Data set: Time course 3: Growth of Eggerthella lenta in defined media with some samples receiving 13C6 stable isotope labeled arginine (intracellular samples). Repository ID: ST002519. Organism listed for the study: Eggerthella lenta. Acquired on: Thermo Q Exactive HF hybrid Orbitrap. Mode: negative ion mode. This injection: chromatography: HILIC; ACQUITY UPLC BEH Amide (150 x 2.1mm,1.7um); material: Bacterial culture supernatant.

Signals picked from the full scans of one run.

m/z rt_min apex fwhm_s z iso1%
78.9591 9.74 3.6e5 11 - -
61.9883 9.82 1.3e6 11 - -
196.8950 9.82 8.0e5 12 - -
112.9374 9.82 7.6e5 3 - -
116.0354 9.82 6.6e5 7 - -
112.9857 9.82 6.6e5 20 - -
118.0510 9.82 3.8e5 14 - -
100.9337 9.83 5.3e5 25 - -
336.9940 9.90 1.1e6 4 1 5
479.0409 9.90 2.8e5 4 - -
338.9421 9.90 2.5e5 3 1 14
239.0167 9.91 1.8e7 4 1 6
120.0124 9.91 6.2e5 3 1 3
96.9591 9.91 3.8e5 11 - -
336.9843 9.92 1.1e6 3 - -
96.9602 9.94 3.3e7 2 1 0
61.9883 9.94 5.1e5 5 - -
195.9270 9.94 3.4e5 3 - -
97.9595 9.94 2.7e5 4 - -
194.9276 9.95 2.0e7 4 1 0
91.0038 9.95 3.1e6 16 - -
259.8397 9.95 1.6e6 3 - -
117.0194 9.95 1.0e6 114 - -
100.9337 9.95 9.2e5 18 - -
116.0354 9.95 7.3e5 32 - -
196.8855 9.95 5.4e5 6 - -
216.9095 9.96 4.6e5 7 - -
194.9366 10.01 5.1e5 10 - -
231.9318 10.02 2.9e6 15 - -
115.9208 10.02 1.2e6 28 - -
144.9235 10.02 7.1e5 49 - -
187.9420 10.02 5.5e5 15 - -
232.9314 10.02 2.9e5 15 1 22
61.9883 10.06 1.2e6 7 - -
196.8950 10.07 5.3e5 16 - -
311.0017 10.12 1.5e6 9 - -
115.9208 10.12 1.2e6 32 - -
96.9603 10.12 1.1e6 5 - -
116.9286 10.12 1.1e6 15 - -
61.9884 10.12 1.0e6 4 - -
61.9883 10.13 1.2e6 8 - -
91.0038 10.20 2.6e6 11 - -
112.9857 10.21 6.5e5 15 - -
116.9286 10.22 1.0e6 47 - -
61.9883 10.29 1.3e6 11 - -
61.9884 10.31 1.1e6 5 - -
96.9603 10.33 2.5e5 11 - -
100.9337 10.42 2.7e5 13 - -
91.0038 10.45 2.5e6 12 - -
112.9857 10.46 6.2e5 10 - -
61.9883 10.50 1.0e6 11 - -
174.9562 10.55 1.5e6 39 - -
173.9263 10.55 2.4e5 48 - -
96.9697 10.60 1.0e6 62 - -
61.9883 10.79 9.5e5 7 - -
61.9883 10.81 9.6e5 4 - -
61.9883 10.84 9.1e5 8 - -
112.9857 10.86 5.9e5 7 - -
91.0038 10.88 2.5e6 9 - -
89.0245 10.88 2.7e5 10 - -
91.0038 10.99 2.5e6 6 - -
61.9883 11.00 8.8e5 8 - -
61.9883 11.03 8.1e5 4 - -
61.9883 11.11 8.7e5 3 - -
61.9883 11.15 9.6e5 3 - -
61.9883 11.23 8.9e5 5 - -
91.0038 11.24 2.2e6 3 - -
112.9857 11.27 6.2e5 22 - -
91.0038 11.28 2.4e6 6 - -
116.0354 11.28 6.8e5 34 - -
61.9883 11.30 9.1e5 10 - -
61.9883 11.31 6.1e5 5 - -
112.9857 11.32 5.7e5 2 - -
116.0354 11.46 5.8e5 15 - -
91.0038 11.54 2.6e6 23 - -
132.8679 11.56 3.8e5 34 - -
61.9883 11.63 8.7e5 4 - -
96.9698 11.63 6.6e5 6 - -
146.9388 11.65 3.3e5 63 - -
61.9883 11.68 9.1e5 10 - -
116.0354 11.70 5.7e5 17 - -
89.0245 11.72 4.0e5 43 - -
61.9883 11.79 1.0e6 4 - -
112.9857 11.79 7.1e5 31 - -
61.9883 11.88 9.9e5 2 - -
91.0038 11.89 2.6e6 10 - -
61.9883 11.89 1.0e6 9 - -
112.9857 11.89 7.0e5 8 - -
